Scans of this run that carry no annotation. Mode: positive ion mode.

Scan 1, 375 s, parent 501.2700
strong (>30%): 501.2726
medium (5-30%): 112.0541 151.0594 155.0755 171.0688 188.1166 236.1575 271.1594 293.7958 302.0847 305.1352 308.1306
weak (<5%): 333.1900 396.1888

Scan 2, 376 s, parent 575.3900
strong (>30%): 575.3889
medium (5-30%): 397.1232
weak (<5%): 84.0865 134.0980 172.1176 205.1686 257.1299 279.0904 302.1013 345.6923 375.2155 486.2050 530.1407 545.1538

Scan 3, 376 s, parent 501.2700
strong (>30%): 234.1001 324.1561 501.2659
medium (5-30%): 88.0807 91.0626 98.0425 147.1416 174.1271 174.1373 262.1783 291.0948 381.1811 387.9940 485.8304

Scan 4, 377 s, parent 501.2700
strong (>30%): 105.0777 397.1984 501.2696
medium (5-30%): 72.0469 214.1666 233.0935 255.1107 329.1895 376.0865 387.2815 398.2216 423.8007 472.2673 485.2489

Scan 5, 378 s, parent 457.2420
strong (>30%): 93.0754 116.0551 140.0364 147.0835 261.1148 263.1146 351.1545 375.0455 457.2395
medium (5-30%): 136.0819 165.1333 307.7924 334.6869 375.7003

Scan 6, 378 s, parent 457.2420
strong (>30%): 457.2428
medium (5-30%): 98.0370 154.1278 155.0709 157.0826 158.0982 167.1111 179.1290 200.0718 203.0114 246.2287 260.0799 263.1159 432.3403

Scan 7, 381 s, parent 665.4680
strong (>30%): 665.4730
medium (5-30%): 121.0706 235.1367 353.2382
weak (<5%): 197.0841 211.1150 262.1564 275.0239 333.1666 336.2321 354.2307 388.6960 422.2352 589.3382

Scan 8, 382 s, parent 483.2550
strong (>30%): 483.2546
medium (5-30%): 111.0468 127.0420 156.0845 350.9839 371.1272
weak (<5%): 111.0392 169.9920 190.0487 211.9400 215.0975 243.1248 386.7184 391.0378

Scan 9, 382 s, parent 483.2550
strong (>30%): 483.2556
medium (5-30%): 127.0420 169.9879 174.1294 199.1010 282.0768 291.6852 372.1376 411.1655 435.9359
weak (<5%): 299.1091 371.1318 392.1570 406.2592

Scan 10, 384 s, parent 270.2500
strong (>30%): 88.0791
medium (5-30%): 77.0433 81.0764 83.0893 91.0565 93.0717 95.0924 97.0684 107.0885 109.1003 130.0800 143.0834 171.1309 173.9484

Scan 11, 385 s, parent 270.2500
strong (>30%): 88.0782
medium (5-30%): 81.0716 93.0733 94.0650 154.1025 214.1577 218.0998 250.1586
weak (<5%): 83.0575 97.1060 107.0858 128.0683 185.2062 192.1441

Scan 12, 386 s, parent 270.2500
strong (>30%): 88.0794
medium (5-30%): 70.0683 72.0887 80.0691 91.0591 95.0892 97.1040 107.0902 109.1035
weak (<5%): 67.0592 89.0838 146.0658 150.9236 254.2870

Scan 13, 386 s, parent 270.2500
strong (>30%): 88.0797
medium (5-30%): 56.0597 67.0559 70.0671 79.0568 81.0692 83.0849 91.0584 95.0905 97.1053 115.0587 159.1244 240.0533 257.1711

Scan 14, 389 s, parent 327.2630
strong (>30%): 209.8803 227.8901
medium (5-30%): 157.0886 210.8809 228.8917 229.8889 245.9010 256.1325
weak (<5%): 106.0706 116.0406 117.0631 119.0990 174.1357 247.8989

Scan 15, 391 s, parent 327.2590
strong (>30%): 209.8792
medium (5-30%): 227.8887 245.9050
weak (<5%): 95.0773 97.0630 159.1079 174.1403 198.9271 209.9360 227.7751 228.8919 229.8847 253.9532 276.1393

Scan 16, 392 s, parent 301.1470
strong (>30%): 122.0102 165.9831 166.9901
medium (5-30%): 102.0344 108.0054 135.0170 138.9716 167.9784 167.9902
weak (<5%): 90.0367 91.0576 94.9963 206.0746 224.0556

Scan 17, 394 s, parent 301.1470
strong (>30%): 165.9823
medium (5-30%): 108.0058 122.0077 138.9674 166.9878 167.9804 267.0100
weak (<5%): 123.0175 133.0022 135.0160 198.0374 224.0521 268.0182 269.0346

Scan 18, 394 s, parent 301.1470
strong (>30%): 165.9833
medium (5-30%): 102.0384 108.0067 122.0096 138.9701 166.9883 167.9786 224.0496 268.0174
weak (<5%): 91.0583 123.0167 133.0056 167.9909 266.9986

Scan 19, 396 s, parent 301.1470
strong (>30%): 122.0115 165.9838 166.9928
medium (5-30%): 102.0361 108.0070 154.0707 199.9428 267.0084
weak (<5%): 75.0272 167.0794 167.9787 167.9950 268.0154 269.0305

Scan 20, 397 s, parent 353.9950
strong (>30%): 88.0250 116.0564 144.9536 146.9487 172.9838 173.9934 174.9845
medium (5-30%): 112.9827 116.9225 129.0121 145.9620 147.9542 171.9755 175.9882

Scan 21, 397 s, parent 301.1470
strong (>30%): 122.0065 165.9823 166.9895
medium (5-30%): 102.0378 108.0013 138.0934 138.9718 139.9841 165.0558 167.9734 175.1271 178.9932 208.0028 268.0138

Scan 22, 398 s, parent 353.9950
strong (>30%): 88.0252 116.0569 144.9544 172.9871 173.9935
medium (5-30%): 112.9804 114.0401 116.9173 145.9568 146.9525 148.9428 174.9788 207.9750 229.0430

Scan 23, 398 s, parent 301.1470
strong (>30%): 165.9807
medium (5-30%): 122.0092 125.0295 135.0173 138.9699 144.0829 145.0895 145.1017 146.1102 166.9923 168.0781 228.2365 247.8597 267.0136

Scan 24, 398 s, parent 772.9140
strong (>30%): 116.0567 389.8808 416.9243 418.9209
medium (5-30%): 88.0260 322.0204 334.8368 387.8833 391.8796 420.9160 496.0116 498.0066 559.9517 561.9526

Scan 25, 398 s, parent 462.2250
strong (>30%): 88.0261 116.0570 167.9980 391.8805
medium (5-30%): 79.0581 88.0488 91.0579 93.0718 107.0879 109.0688 118.0524 138.0374 256.8593 462.2262

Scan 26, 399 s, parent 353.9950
strong (>30%): 88.0249 116.0560 144.9534 172.9864
medium (5-30%): 59.9941 112.9803 114.0421 145.9598 146.9489 147.9569 171.9761 173.9926 174.9798 206.9764

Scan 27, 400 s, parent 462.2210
strong (>30%): 116.0568 167.9986
medium (5-30%): 88.0243 89.0240 91.0578 93.0735 105.0763 147.1153 169.9946 188.0045 270.8898 327.9265 339.8354 391.8834

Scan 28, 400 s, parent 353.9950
strong (>30%): 88.0245 116.0563 144.9530 145.9605 172.9847
medium (5-30%): 59.9929 112.9802 146.9495 157.9605 171.9791 173.9946 174.9823 175.9845 206.9755

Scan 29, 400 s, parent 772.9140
strong (>30%): 116.0561 387.8841 389.8799 416.9216 418.9198
medium (5-30%): 88.0235 322.0203 324.0160 334.8370 391.8759 420.9169 496.0077 498.0093 561.9553

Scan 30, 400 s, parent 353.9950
strong (>30%): 88.0254 116.0561 144.9552 172.9862
medium (5-30%): 89.0286 112.9829 116.9221 145.9599 146.9470 171.9760 173.9921 174.9785 206.9737 229.0402

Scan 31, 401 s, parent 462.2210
strong (>30%): 116.0580 167.9998
medium (5-30%): 57.0760 88.0234 91.0579 95.0893 118.0508 121.1054 133.1054 136.0303 239.8992 250.0824 327.9335 336.8392

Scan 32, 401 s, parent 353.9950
strong (>30%): 88.0249 116.0566 144.9529 172.9830
medium (5-30%): 75.0292 100.9724 114.0446 145.9644 146.9535 171.9753 173.9916 174.9780 206.9749 208.9734

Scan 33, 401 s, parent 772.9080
strong (>30%): 116.0559 387.8854 389.8806 416.9224 418.9181 498.0085
medium (5-30%): 88.0246 322.0203 324.0171 390.8851 419.9193 420.9196 496.0035 561.9543

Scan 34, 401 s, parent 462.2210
strong (>30%): 167.9991
medium (5-30%): 79.0531 88.0255 93.0758 105.0730 116.0583 146.1049 149.1072 169.9968 250.0789 256.8590 336.8472 391.8817 392.8771

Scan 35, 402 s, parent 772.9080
strong (>30%): 116.0578 387.8803 389.8798 416.9220 418.9222 498.0108 561.9614
medium (5-30%): 88.0264 322.0086 324.0145 325.9370 436.9315 496.0031 499.9920

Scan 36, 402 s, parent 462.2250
strong (>30%): 167.9984
medium (5-30%): 88.0244 95.0562 95.0875 105.0762 116.0594 119.0898 142.9674 272.8914 276.8318 306.8723 336.8381 347.8284 391.8788

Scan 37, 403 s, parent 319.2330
strong (>30%): 88.0248 116.0570 160.0551
medium (5-30%): 114.0475 117.0569 131.0555
weak (<5%): 59.9929 89.0255 103.0541 110.1101 161.0622 211.9601 254.8853 292.9179

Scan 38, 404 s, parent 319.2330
strong (>30%): 88.0239 116.0561 160.0567
medium (5-30%): 114.0466 132.0596 161.0650 198.1219
weak (<5%): 89.0264 117.0621 126.1145 131.0537 131.0831 158.1029 210.9532

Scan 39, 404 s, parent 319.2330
strong (>30%): 88.0260 116.0569 160.0568
medium (5-30%): 114.0437 117.0570 131.0545
weak (<5%): 103.0621 114.0527 134.0068 134.8889 142.0437 159.0530 179.1492 199.1516

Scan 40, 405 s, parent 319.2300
strong (>30%): 88.0248 116.0562
medium (5-30%): 115.0510 131.0502 160.0542 172.1273 179.9888 249.0956
weak (<5%): 90.0212 103.0633 249.1450 255.0851 292.2167 303.1474

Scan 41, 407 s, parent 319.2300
strong (>30%): 116.0568
medium (5-30%): 88.0275 105.0777 114.0483 117.0597 117.0730 132.0555 144.0876 158.0987 160.0463 167.0699 167.9927 225.1530 228.9568

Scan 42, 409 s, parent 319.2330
strong (>30%): 88.0245 116.0544
medium (5-30%): 79.0592 89.0273 91.0584 135.0848 135.1153 160.0438 173.1201 174.9925 198.1318 257.1555 277.1868 287.1194

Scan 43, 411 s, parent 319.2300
strong (>30%): 88.0266 91.0577 116.0549
medium (5-30%): 67.0572 81.0723 110.0738 160.0545 179.0886 196.1130 233.9073 287.1561
weak (<5%): 83.0531 133.1055 148.0319

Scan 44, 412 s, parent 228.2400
strong (>30%): 102.0879 228.2369
medium (5-30%): 100.0831 101.0869 116.1062 130.1243 144.1473 157.0907 175.1346 217.0925
weak (<5%): 113.1026 119.0888 144.0903 157.1007

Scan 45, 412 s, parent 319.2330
strong (>30%): 91.0575 116.0577
medium (5-30%): 67.0551 88.0248 92.0597 124.0146 128.0741 165.0782 166.0858 176.0478 181.1074 237.1101 278.1914
weak (<5%): 222.8770

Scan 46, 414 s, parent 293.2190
strong (>30%): 77.0436 79.0571 81.0369 81.0730 91.0578 93.0730 95.0532 95.0886 105.0736 107.0522
medium (5-30%): 67.0565 107.0899 117.0735 131.0892

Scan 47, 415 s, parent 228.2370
strong (>30%): 72.0486 228.2355
medium (5-30%): 90.9517 95.0977 100.0780 102.0962 103.0582 114.9642 116.0612 116.1092 117.1076 130.1282 157.0942 158.1092

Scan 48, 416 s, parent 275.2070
strong (>30%): 77.0419 91.0586 93.0737 105.0731 133.1079 149.9107
medium (5-30%): 74.8971 79.0590 81.0743 107.0906 119.0828 132.9099 135.1159 150.9192

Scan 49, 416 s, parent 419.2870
strong (>30%): 91.0573 419.2867
medium (5-30%): 92.0603 184.9521 256.0231
weak (<5%): 121.0125 142.0687 186.9558 202.9672 277.0117 293.1463 333.1563 333.1965 380.0576

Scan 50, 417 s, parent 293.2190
strong (>30%): 77.0420 79.0578 81.0371 81.0734 91.0573 93.0733 95.0529 95.0887 105.0743 107.0525
medium (5-30%): 67.0578 117.0729 131.0904 145.0677

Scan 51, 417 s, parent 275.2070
strong (>30%): 77.0411 79.0568 91.0587 105.0750
medium (5-30%): 81.0757 93.0747 95.0192 95.0888 107.0512 107.0881 119.0877 133.1058 149.9116 150.9167

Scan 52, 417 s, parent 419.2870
strong (>30%): 91.0578 419.2850
medium (5-30%): 92.0629 184.9527 256.0273
weak (<5%): 83.0135 112.0553 155.0689 166.0838 171.0599 293.1438 333.1750

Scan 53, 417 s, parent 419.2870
strong (>30%): 91.0580 419.2862
medium (5-30%): 171.0684 293.1432
weak (<5%): 83.0144 92.0608 112.0546 121.0166 142.0676 155.0720 184.9514 186.9534 202.9582 237.1427

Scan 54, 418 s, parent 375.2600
strong (>30%): 375.2606
medium (5-30%): 82.0533 115.0563 131.0921 132.0896 134.1030 142.0662 181.0996 185.0921 205.1409 249.1032 299.3275 335.8465 372.7735

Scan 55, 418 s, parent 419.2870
strong (>30%): 91.0574 419.2858
medium (5-30%): 171.0692 293.1418
weak (<5%): 92.0624 98.0347 121.0166 127.0388 185.9563 186.9629 244.1661 256.0253 286.1679 294.1419

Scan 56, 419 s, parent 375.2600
strong (>30%): 375.2562
medium (5-30%): 223.1127 249.1093 289.1413
weak (<5%): 117.0613 131.0921 147.0480 157.1084 158.0984 177.0268 197.0967 211.8969 233.0859 250.1242

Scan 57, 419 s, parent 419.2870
strong (>30%): 419.2852
medium (5-30%): 91.0565 171.0728 293.1415
weak (<5%): 83.0133 92.0604 112.0551 118.0723 130.0758 171.1219 174.1304 225.1582 253.1740 417.3270

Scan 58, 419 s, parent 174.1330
strong (>30%): 91.0570 117.0627 130.0678 144.0854 158.1025
medium (5-30%): 90.0497 115.0587 127.0601 128.0624 129.0878 131.0786 132.0843 143.0769 145.0890

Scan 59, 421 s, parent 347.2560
strong (>30%): 174.1327
medium (5-30%): 118.0688 132.0854 144.0841 145.0920 158.1013 159.1069 175.1361 317.2083 347.2561
weak (<5%): 117.0626 130.0685 134.0996 332.2305

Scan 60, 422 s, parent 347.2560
strong (>30%): 174.1328
medium (5-30%): 118.0690 132.0849 144.0848 145.0928 158.1004 159.1085 175.1356 317.2112 347.2552
weak (<5%): 117.0606 130.0694 134.1000 331.2258

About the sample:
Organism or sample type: Gaeumannomyces graminis
Mass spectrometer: Xevo G2 Q-Tof
Study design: Bacillus velezensis was grown alone and in co-culture with the pathogens Burkholderia glumae, Gaeumannomyces graminis and Rhizoctonia solani on LB or PDA. Extracts from monocultures, co-culture zones and interaction zones were compared with medium blanks to study metabolites produced during antagonism.
Preparation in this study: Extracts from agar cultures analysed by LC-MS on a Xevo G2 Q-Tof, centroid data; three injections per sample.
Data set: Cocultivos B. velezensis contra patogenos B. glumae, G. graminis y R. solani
